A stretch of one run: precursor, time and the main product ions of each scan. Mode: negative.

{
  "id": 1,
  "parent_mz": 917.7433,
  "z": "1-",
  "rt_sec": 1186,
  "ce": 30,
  "msms": {"134.8848": 407,"277.2176": 472,"279.2333": 1000,"417.3441": 422,"803.0726": 516,"842.9280": 439}
}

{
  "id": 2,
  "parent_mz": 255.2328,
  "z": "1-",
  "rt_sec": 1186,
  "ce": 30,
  "msms": {"173.0460": 7,"255.2326": 1000}
}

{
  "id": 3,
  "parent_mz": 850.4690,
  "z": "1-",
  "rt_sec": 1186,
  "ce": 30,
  "msms": {"89.1106": 744,"90.0335": 731,"103.8601": 871,"105.9490": 760,"125.1696": 784,"130.9703": 776,"144.1344": 760,"158.1809": 827,"191.1260": 772,"196.9811": 771,"237.2762": 947,"239.0546": 742,"243.2801": 757,"269.3154": 736,"286.1560": 760,"357.7326": 738,"378.9915": 790,"564.2731": 797,"569.6515": 750,"574.2299": 807,"576.9425": 1000,"624.6017": 820,"670.1187": 792,"702.1345": 758,"726.8121": 738,"802.6785": 896,"814.0969": 993,"838.7104": 786}
}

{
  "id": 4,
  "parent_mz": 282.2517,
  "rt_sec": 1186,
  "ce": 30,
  "msms": {"74.7036": 57,"80.9265": 55,"121.9314": 49,"131.3253": 49,"282.2512": 1000}
}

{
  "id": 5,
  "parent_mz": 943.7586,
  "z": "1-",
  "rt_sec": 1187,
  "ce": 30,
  "msms": {"121.7254": 800,"198.4872": 1000}
}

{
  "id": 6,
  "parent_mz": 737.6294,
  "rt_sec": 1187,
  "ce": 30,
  "msms": {"169.9382": 72,"195.7744": 77,"434.4373": 204,"435.4409": 243,"629.6307": 77,"647.6584": 122,"663.8149": 73,"676.6656": 160,"677.6666": 1000}
}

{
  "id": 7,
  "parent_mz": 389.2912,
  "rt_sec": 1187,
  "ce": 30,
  "msms": {"59.0138": 1000,"369.2822": 21}
}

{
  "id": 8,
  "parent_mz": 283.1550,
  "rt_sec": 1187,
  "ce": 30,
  "msms": {"283.1985": 9,"283.2642": 1000,"283.3466": 7}
}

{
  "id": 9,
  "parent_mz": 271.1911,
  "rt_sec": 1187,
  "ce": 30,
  "msms": {"59.0137": 802,"87.0087": 782,"103.9998": 444,"211.9186": 635,"271.1930": 1000}
}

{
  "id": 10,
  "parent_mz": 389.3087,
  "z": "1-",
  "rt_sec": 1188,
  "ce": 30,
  "msms": {"59.0139": 1000}
}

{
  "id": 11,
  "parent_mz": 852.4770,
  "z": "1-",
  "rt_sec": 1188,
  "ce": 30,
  "msms": {"105.8753": 1000,"117.8672": 860,"143.9776": 751,"169.0258": 805,"171.0920": 738,"234.0752": 765,"252.0424": 842,"259.1365": 908,"265.3067": 777,"280.2603": 940,"301.0901": 799,"314.1795": 867,"336.8101": 746,"346.1971": 767,"407.2719": 763,"465.2591": 844,"500.6871": 826,"504.9948": 788,"528.7968": 761,"531.1648": 907,"550.8064": 764,"570.7692": 865,"633.6296": 795,"692.5631": 881,"720.8166": 832,"746.1815": 790,"747.0262": 944,"810.1409": 838}
}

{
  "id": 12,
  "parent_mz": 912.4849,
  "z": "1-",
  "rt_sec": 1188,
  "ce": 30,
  "msms": {"113.7072": 24,"121.0294": 1000,"122.0327": 40,"145.4278": 24,"243.4933": 21,"372.4564": 28}
}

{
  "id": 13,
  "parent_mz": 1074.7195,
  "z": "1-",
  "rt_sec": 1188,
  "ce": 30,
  "msms": {"283.2641": 1000,"283.3012": 95,"284.2671": 61,"326.8036": 54}
}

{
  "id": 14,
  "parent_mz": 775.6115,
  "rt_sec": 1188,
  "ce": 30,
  "msms": {"152.9962": 137,"303.2326": 145,"304.2348": 78,"305.2481": 451,"306.2548": 142,"408.6978": 76,"651.7581": 83,"715.5917": 1000,"716.5938": 304}
}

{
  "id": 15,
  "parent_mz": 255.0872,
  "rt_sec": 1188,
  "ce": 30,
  "msms": {"255.1626": 7,"255.1991": 54,"255.2326": 1000}
}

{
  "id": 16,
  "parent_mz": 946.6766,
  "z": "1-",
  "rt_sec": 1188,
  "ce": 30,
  "msms": {"107.4857": 853,"482.0218": 1000}
}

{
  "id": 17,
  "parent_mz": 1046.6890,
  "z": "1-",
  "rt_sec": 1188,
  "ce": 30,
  "msms": {"121.9399": 67,"152.2253": 84,"255.2333": 1000,"281.5248": 67}
}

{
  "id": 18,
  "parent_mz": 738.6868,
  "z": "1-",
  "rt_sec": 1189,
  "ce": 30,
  "msms": {"81.8922": 269,"155.8737": 249,"404.7531": 294,"425.4042": 645,"428.8370": 278,"468.4397": 479,"601.4816": 327,"678.6603": 1000}
}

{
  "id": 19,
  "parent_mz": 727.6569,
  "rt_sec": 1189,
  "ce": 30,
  "msms": {"109.0478": 182,"110.9597": 213,"281.2486": 511,"666.6686": 674,"667.6747": 1000}
}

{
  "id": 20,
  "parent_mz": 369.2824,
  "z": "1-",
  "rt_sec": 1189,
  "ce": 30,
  "msms": {"59.0139": 237,"65.0293": 102,"83.0500": 100,"99.0088": 245,"369.2841": 1000}
}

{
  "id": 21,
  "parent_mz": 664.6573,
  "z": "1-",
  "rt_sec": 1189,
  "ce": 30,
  "msms": {"101.0014": 12,"178.0980": 13,"225.2235": 49,"245.0690": 13,"253.2542": 20,"286.2769": 35,"349.3489": 35,"366.3778": 19,"367.3599": 15,"377.3800": 77,"378.3867": 17,"392.3896": 135,"393.3960": 21,"394.4057": 43,"395.3907": 53,"396.3863": 18,"406.4008": 15,"408.3847": 29,"420.4211": 377,"421.4271": 38,"436.4135": 63,"604.4516": 14,"616.6390": 157,"617.6425": 24,"632.6342": 181,"633.6402": 32,"664.6612": 1000}
}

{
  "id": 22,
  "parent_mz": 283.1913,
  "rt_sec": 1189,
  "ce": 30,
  "msms": {"283.1973": 9,"283.2641": 1000,"283.3466": 7}
}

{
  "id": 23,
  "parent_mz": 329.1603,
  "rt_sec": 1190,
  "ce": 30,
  "msms": {"59.0140": 1000,"97.0655": 323,"101.0714": 351,"143.0711": 481,"198.2407": 298,"199.1007": 353,"234.2902": 362,"329.1639": 708}
}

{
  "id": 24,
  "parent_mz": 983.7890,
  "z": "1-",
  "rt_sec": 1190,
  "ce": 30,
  "msms": {"255.2335": 325,"267.2323": 945,"268.2372": 350,"269.2489": 408,"270.2518": 231,"281.2478": 1000,"282.2529": 296,"413.0909": 154,"983.7921": 696}
}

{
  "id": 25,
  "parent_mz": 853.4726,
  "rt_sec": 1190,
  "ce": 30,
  "msms": {"99.4428": 884,"100.1108": 888,"208.3025": 884,"231.5994": 868,"342.9286": 1000,"688.4181": 947}
}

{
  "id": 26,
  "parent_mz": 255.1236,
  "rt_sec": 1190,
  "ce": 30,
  "msms": {"255.1632": 7,"255.1989": 60,"255.2326": 1000,"255.2589": 21}
}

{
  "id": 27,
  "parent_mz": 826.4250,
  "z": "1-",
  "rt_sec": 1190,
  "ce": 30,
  "msms": {"169.4205": 893,"311.5039": 1000,"406.9297": 944}
}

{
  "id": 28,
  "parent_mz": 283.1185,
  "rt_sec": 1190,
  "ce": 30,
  "msms": {"201.0251": 1000}
}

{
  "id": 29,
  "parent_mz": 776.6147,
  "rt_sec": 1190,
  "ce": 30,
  "msms": {"152.9976": 118,"305.2495": 122,"328.2757": 126,"389.2610": 175,"716.5944": 1000}
}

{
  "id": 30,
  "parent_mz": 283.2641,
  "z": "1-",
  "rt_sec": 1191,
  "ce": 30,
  "msms": {"283.1977": 8,"283.2642": 1000,"283.3466": 8}
}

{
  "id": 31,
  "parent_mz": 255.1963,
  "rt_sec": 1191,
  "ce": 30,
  "msms": {"255.1608": 10,"255.1998": 48,"255.2326": 1000}
}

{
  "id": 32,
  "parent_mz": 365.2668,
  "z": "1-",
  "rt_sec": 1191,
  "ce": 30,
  "msms": {"59.0137": 169,"210.8540": 66,"283.2634": 1000,"283.2951": 84,"365.2662": 150}
}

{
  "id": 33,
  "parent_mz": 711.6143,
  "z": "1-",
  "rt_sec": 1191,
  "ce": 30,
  "msms": {"75.6872": 925,"88.9123": 950,"89.1502": 759,"189.4339": 748,"277.0509": 1000,"347.5418": 861,"549.4372": 871}
}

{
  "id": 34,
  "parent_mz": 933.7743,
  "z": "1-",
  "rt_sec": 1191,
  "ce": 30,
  "msms": {"128.9495": 734,"171.6200": 918,"173.9000": 1000,"176.8435": 853,"423.6198": 897}
}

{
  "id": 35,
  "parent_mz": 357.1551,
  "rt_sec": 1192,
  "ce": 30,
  "msms": {"59.0139": 1000,"87.0091": 342,"92.0156": 348,"185.7940": 327}
}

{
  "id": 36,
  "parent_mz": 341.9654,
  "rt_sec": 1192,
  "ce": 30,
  "msms": {"61.9884": 170,"68.9954": 206,"95.0358": 126,"112.9855": 1000,"133.0938": 117,"277.1035": 134}
}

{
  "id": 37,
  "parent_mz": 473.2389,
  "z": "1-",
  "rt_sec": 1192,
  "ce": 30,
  "msms": {"59.0139": 1000,"167.0831": 246,"312.8498": 288}
}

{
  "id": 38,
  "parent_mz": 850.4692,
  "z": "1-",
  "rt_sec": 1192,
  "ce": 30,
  "msms": {"364.3694": 1000,"612.6237": 819,"623.2308": 761,"695.8304": 828}
}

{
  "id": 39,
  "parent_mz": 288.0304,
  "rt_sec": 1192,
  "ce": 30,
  "msms": {"59.0138": 1000,"185.9625": 57,"203.9730": 119,"227.9729": 151,"228.9807": 41}
}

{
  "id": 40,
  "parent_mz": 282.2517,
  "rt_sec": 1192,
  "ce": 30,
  "msms": {"50.9321": 58,"60.9265": 55,"68.9038": 58,"111.8955": 60,"146.9711": 55,"282.2517": 1000}
}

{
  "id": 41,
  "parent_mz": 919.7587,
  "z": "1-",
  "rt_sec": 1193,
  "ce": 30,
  "msms": {"104.0434": 864,"106.3604": 992,"243.2390": 884,"716.1652": 1000}
}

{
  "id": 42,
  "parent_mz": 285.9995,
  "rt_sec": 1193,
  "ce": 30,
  "msms": {"50.0140": 114,"59.0138": 1000,"225.9787": 181}
}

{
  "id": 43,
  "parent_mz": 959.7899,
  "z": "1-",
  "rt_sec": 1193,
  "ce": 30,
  "msms": {"157.1044": 979,"478.7765": 989,"577.6017": 977,"956.3914": 1000}
}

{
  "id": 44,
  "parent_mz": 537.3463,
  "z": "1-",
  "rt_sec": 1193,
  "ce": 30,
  "msms": {"59.0139": 1000,"117.0090": 242,"125.1576": 300,"151.8556": 244,"213.7511": 258,"307.0190": 284,"477.3273": 943}
}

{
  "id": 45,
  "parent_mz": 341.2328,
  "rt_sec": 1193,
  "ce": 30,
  "msms": {"59.0138": 378,"68.9954": 215,"86.9241": 175,"112.9856": 1000,"239.0430": 242,"321.0231": 234,"326.8192": 178,"341.2321": 338}
}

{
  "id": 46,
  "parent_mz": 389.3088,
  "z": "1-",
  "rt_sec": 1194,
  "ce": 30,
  "msms": {"59.0139": 1000,"369.2832": 20}
}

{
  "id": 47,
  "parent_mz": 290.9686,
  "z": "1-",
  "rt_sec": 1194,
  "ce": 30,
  "msms": {"59.0139": 141,"61.9882": 1000,"106.9408": 57,"127.0017": 66,"237.2695": 66}
}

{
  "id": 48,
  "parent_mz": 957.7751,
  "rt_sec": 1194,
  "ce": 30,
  "msms": {"115.7908": 908,"238.3190": 951,"370.2526": 864,"545.5263": 1000}
}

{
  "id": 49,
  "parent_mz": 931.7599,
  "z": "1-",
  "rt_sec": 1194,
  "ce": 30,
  "msms": {"103.2050": 1000,"145.4698": 969,"211.4769": 903}
}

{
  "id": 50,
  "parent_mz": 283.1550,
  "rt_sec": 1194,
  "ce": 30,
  "msms": {"201.0248": 1000}
}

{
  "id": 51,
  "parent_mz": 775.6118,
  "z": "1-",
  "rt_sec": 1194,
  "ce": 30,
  "msms": {"133.8484": 69,"152.9966": 112,"199.1721": 73,"303.2331": 96,"305.2490": 703,"306.2525": 175,"715.5923": 1000,"716.6011": 230}
}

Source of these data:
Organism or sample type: Caenorhabditis elegans
Mass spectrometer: Thermo Orbitrap ID-X Tribrid
Preparation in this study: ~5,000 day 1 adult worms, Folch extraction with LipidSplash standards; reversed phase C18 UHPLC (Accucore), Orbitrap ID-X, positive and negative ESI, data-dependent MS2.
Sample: time: day 1 adult; method: negative mode lipidomics, C18; medium: NGM plates with OP50, 51 mM NaCl; genotype: wild type; material: whole worms (day 1 adults)
Dataset: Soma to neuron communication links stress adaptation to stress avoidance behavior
